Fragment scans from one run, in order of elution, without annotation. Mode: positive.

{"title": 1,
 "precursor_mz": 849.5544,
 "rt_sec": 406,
 "Mz": [308.265, 847.544, 849.553],
 "relInt": [15, 16, 1000]}

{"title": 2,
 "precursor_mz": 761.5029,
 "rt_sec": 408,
 "Mz": [226.951, 758.473, 761.506],
 "relInt": [93, 35, 1000]}

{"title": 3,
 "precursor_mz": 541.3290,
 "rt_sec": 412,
 "Mz": [128.955, 200.951, 227.200, 228.208, 541.326],
 "relInt": [22, 42, 107, 31, 1000]}

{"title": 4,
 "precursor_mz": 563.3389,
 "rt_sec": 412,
 "Mz": [158.962, 226.951, 227.199, 497.302, 497.802, 563.338],
 "relInt": [62, 73, 141, 85, 45, 1000]}

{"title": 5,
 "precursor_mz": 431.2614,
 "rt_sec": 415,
 "Mz": [89.057, 127.037, 158.964, 174.072, 196.086, 226.950, 227.201, 228.200, 301.146, 428.253, 428.756, 429.318, 431.261],
 "relInt": [31, 26, 74, 38, 50, 42, 443, 88, 30, 45, 40, 128, 1000]}

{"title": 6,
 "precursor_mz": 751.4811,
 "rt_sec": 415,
 "Mz": [751.481],
 "relInt": [1000]}

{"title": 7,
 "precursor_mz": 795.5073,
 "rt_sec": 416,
 "Mz": [228.203, 663.428, 664.436, 795.507],
 "relInt": [5, 18, 6, 1000]}

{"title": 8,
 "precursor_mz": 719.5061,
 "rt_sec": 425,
 "Mz": [200.948, 265.142, 323.184, 716.459, 717.491, 719.505],
 "relInt": [6, 18, 24, 15, 10, 1000]}

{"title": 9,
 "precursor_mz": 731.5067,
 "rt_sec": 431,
 "Mz": [158.965, 200.951, 216.922, 218.924, 226.950, 264.931, 265.146, 266.141, 323.186, 324.185, 431.303, 729.476, 731.508],
 "relInt": [10, 10, 10, 6, 7, 6, 17, 11, 31, 6, 7, 6, 1000]}

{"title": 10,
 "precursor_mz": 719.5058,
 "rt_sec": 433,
 "Mz": [128.955, 158.964, 200.957, 265.142, 310.928, 323.180, 717.495, 719.507],
 "relInt": [8, 6, 10, 26, 5, 29, 17, 1000]}

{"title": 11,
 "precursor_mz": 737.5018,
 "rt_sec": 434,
 "Mz": [200.955, 226.950, 326.898, 398.902, 735.477, 737.501],
 "relInt": [23, 8, 12, 13, 37, 1000]}

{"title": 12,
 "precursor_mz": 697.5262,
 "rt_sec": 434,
 "Mz": [107.086, 109.101, 155.108, 163.113, 181.122, 181.159, 199.131, 255.197, 429.333, 625.478, 661.506, 693.474, 694.482, 695.484],
 "relInt": [39, 41, 79, 57, 69, 74, 63, 39, 46, 34, 49, 113, 1000, 290]}

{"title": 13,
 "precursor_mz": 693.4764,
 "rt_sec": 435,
 "Mz": [158.961, 181.158, 216.921, 226.953, 693.476],
 "relInt": [12, 13, 15, 34, 1000]}

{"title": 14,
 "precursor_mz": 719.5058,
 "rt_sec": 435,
 "Mz": [140.068, 174.960, 200.953, 216.921, 242.950, 265.138, 310.926, 323.180, 649.454, 650.456, 716.454, 717.496, 719.507],
 "relInt": [27, 20, 24, 26, 19, 21, 21, 27, 53, 39, 21, 71, 1000]}

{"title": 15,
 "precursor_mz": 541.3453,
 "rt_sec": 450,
 "Mz": [90.976, 200.952, 541.347],
 "relInt": [27, 106, 1000]}

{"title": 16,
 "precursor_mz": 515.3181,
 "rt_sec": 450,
 "Mz": [256.264, 515.321],
 "relInt": [130, 1000]}

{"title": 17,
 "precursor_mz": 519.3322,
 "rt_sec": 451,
 "Mz": [128.955, 194.939, 200.950, 516.324, 519.333],
 "relInt": [36, 17, 26, 20, 1000]}

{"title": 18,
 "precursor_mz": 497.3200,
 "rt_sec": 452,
 "Mz": [89.062, 158.966, 226.956, 494.811, 497.319],
 "relInt": [12, 28, 15, 16, 1000]}

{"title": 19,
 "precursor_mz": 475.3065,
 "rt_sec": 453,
 "Mz": [103.075, 200.951, 333.188, 472.294, 473.354, 475.306],
 "relInt": [16, 22, 22, 23, 11, 1000]}

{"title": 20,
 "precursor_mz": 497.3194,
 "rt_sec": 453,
 "Mz": [90.977, 158.964, 497.320],
 "relInt": [73, 88, 1000]}

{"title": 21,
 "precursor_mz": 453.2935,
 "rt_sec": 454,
 "Mz": [103.076, 133.085, 333.187, 450.785, 451.238, 453.292],
 "relInt": [16, 16, 16, 14, 15, 1000]}

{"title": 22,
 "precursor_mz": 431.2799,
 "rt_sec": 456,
 "Mz": [90.978, 144.077, 158.965, 226.953, 311.293, 429.322, 431.279],
 "relInt": [75, 21, 55, 20, 42, 29, 1000]}

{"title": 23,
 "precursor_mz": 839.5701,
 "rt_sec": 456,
 "Mz": [226.950, 839.570],
 "relInt": [17, 1000]}

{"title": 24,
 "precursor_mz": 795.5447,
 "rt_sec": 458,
 "Mz": [795.545],
 "relInt": [1000]}

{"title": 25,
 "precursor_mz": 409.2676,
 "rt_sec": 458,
 "Mz": [409.268],
 "relInt": [1000]}

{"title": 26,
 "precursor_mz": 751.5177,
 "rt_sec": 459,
 "Mz": [751.518],
 "relInt": [1000]}

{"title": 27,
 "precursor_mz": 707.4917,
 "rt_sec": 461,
 "Mz": [707.491],
 "relInt": [1000]}

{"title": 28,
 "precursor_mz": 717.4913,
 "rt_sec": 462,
 "Mz": [226.958, 265.143, 310.926, 323.184, 324.185, 717.491],
 "relInt": [5, 25, 6, 32, 5, 1000]}

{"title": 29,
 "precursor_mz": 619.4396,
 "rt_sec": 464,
 "Mz": [331.955, 393.971, 413.977, 415.971, 455.988, 475.995, 477.988, 540.007, 558.016, 619.439],
 "relInt": [6, 12, 6, 8, 9, 12, 18, 48, 18, 1000]}

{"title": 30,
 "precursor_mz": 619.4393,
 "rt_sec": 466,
 "Mz": [291.938, 331.955, 351.961, 353.955, 393.971, 413.975, 415.972, 455.989, 475.994, 477.990, 540.008, 541.009, 558.015, 619.440],
 "relInt": [8, 20, 17, 9, 34, 24, 27, 24, 34, 73, 157, 10, 52, 1000]}

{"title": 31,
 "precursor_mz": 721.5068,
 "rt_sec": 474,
 "Mz": [158.963, 174.953, 200.952, 242.937, 256.960, 307.264, 310.930, 378.916, 718.529, 721.507],
 "relInt": [11, 21, 16, 15, 10, 16, 16, 11, 12, 1000]}

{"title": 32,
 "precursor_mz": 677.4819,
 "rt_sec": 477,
 "Mz": [158.964, 200.952, 216.921, 218.923, 226.951, 336.928, 394.297, 674.458, 677.481],
 "relInt": [50, 515, 55, 47, 102, 60, 43, 65, 1000]}

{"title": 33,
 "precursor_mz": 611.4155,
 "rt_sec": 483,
 "Mz": [90.977, 200.953, 226.958, 336.926, 609.360, 611.411],
 "relInt": [31, 164, 20, 30, 33, 1000]}

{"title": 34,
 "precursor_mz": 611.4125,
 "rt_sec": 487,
 "Mz": [64.979, 90.975, 128.952, 158.964, 200.953, 216.922, 336.924, 609.340, 611.414],
 "relInt": [21, 20, 14, 25, 163, 16, 26, 17, 1000]}

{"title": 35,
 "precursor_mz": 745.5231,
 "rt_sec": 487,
 "Mz": [158.964, 200.951, 216.925, 226.952, 336.930, 743.484, 745.522],
 "relInt": [63, 191, 39, 95, 100, 26, 1000]}

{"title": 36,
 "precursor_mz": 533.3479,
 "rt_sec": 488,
 "Mz": [200.950, 531.383, 533.347],
 "relInt": [48, 38, 1000]}

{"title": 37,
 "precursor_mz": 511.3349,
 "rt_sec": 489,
 "Mz": [128.955, 256.266, 511.336],
 "relInt": [26, 27, 1000]}

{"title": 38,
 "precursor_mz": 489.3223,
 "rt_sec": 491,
 "Mz": [158.964, 216.921, 226.951, 265.084, 487.361, 489.322],
 "relInt": [46, 20, 25, 23, 24, 1000]}

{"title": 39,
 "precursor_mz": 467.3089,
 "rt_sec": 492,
 "Mz": [467.307],
 "relInt": [1000]}

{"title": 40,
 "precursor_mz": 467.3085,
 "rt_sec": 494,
 "Mz": [128.951, 467.308],
 "relInt": [86, 1000]}

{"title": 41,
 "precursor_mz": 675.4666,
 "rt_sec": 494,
 "Mz": [158.963, 200.951, 216.923, 218.920, 226.950, 336.926, 673.438, 675.465],
 "relInt": [9, 76, 16, 7, 19, 17, 6, 1000]}

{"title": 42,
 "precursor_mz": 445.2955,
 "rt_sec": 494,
 "Mz": [443.317, 445.294],
 "relInt": [42, 1000]}

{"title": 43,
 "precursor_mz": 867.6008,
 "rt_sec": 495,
 "Mz": [158.964, 200.952, 226.952, 867.602],
 "relInt": [14, 20, 21, 1000]}

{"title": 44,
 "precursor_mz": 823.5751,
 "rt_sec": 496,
 "Mz": [226.952, 823.575],
 "relInt": [10, 1000]}

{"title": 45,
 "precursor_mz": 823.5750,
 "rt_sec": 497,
 "Mz": [301.209, 352.901, 823.575],
 "relInt": [8, 6, 1000]}

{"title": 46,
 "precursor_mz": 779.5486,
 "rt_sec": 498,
 "Mz": [158.965, 779.549],
 "relInt": [5, 1000]}

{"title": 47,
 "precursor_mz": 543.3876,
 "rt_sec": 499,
 "Mz": [90.976, 158.963, 200.953, 216.919, 226.952, 256.268, 287.154, 540.354, 543.388],
 "relInt": [17, 15, 160, 21, 18, 18, 28, 14, 1000]}

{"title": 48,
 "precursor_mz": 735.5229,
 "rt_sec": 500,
 "Mz": [735.522],
 "relInt": [1000]}

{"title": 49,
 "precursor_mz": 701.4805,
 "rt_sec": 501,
 "Mz": [226.951, 701.481],
 "relInt": [13, 1000]}

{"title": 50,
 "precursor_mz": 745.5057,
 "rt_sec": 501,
 "Mz": [158.964, 200.952, 216.922, 226.951, 232.916, 336.926, 404.904, 410.854, 745.508],
 "relInt": [75, 211, 77, 125, 26, 106, 38, 32, 1000]}

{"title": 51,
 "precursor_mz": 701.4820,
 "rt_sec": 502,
 "Mz": [90.976, 158.966, 200.950, 226.951, 294.940, 362.925, 699.964, 701.480],
 "relInt": [14, 21, 24, 110, 12, 16, 19, 1000]}

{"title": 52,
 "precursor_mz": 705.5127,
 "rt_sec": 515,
 "Mz": [90.975, 128.950, 158.965, 174.952, 200.952, 216.925, 226.953, 362.925, 368.886, 705.511],
 "relInt": [33, 38, 63, 84, 98, 59, 225, 43, 46, 1000]}

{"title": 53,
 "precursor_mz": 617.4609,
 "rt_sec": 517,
 "Mz": [226.954, 331.953, 391.987, 393.972, 413.975, 415.979, 455.987, 457.980, 475.999, 477.990, 540.006, 541.011, 558.018, 617.461],
 "relInt": [7, 15, 8, 23, 16, 13, 19, 7, 18, 40, 114, 10, 31, 1000]}

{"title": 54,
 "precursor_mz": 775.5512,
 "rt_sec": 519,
 "Mz": [158.965, 200.953, 226.952, 310.924, 336.925, 370.885, 378.914, 772.538, 773.532, 775.554],
 "relInt": [24, 32, 60, 18, 19, 19, 24, 28, 84, 1000]}

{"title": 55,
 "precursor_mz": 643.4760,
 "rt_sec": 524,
 "Mz": [158.964, 200.954, 252.879, 641.455, 641.933, 643.476],
 "relInt": [15, 31, 13, 14, 18, 1000]}

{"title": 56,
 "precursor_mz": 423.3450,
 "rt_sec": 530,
 "Mz": [80.949, 90.978, 158.964, 184.889, 423.345],
 "relInt": [97, 116, 114, 146, 1000]}

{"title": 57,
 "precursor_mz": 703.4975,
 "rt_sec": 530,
 "Mz": [90.977, 158.963, 174.955, 200.949, 226.952, 294.942, 362.853, 362.928, 430.912, 644.017, 700.474, 703.496],
 "relInt": [81, 141, 67, 91, 633, 97, 55, 91, 73, 66, 55, 1000]}

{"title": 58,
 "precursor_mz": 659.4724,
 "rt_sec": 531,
 "Mz": [90.976, 184.892, 190.922, 200.952, 216.923, 226.950, 252.877, 264.925, 320.865, 329.245, 659.470],
 "relInt": [27, 23, 24, 55, 22, 35, 33, 21, 31, 25, 1000]}

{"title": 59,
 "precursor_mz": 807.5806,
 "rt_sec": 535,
 "Mz": [158.964, 200.952, 216.926, 226.951, 328.901, 336.925, 352.910, 807.581],
 "relInt": [69, 113, 89, 57, 36, 75, 31, 1000]}

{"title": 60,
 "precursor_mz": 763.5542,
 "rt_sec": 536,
 "Mz": [90.979, 158.962, 184.074, 200.951, 216.923, 218.920, 226.953, 310.922, 352.910, 420.890, 488.835, 763.555],
 "relInt": [7, 9, 7, 11, 21, 10, 59, 6, 6, 7, 5, 1000]}

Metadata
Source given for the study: Marine Sediment
Acquired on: impact
Material: marine reef sediment
Method: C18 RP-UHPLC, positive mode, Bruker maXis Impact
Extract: 50% methanol
Title: SEED Sediment Samples Dec 2018
Accession: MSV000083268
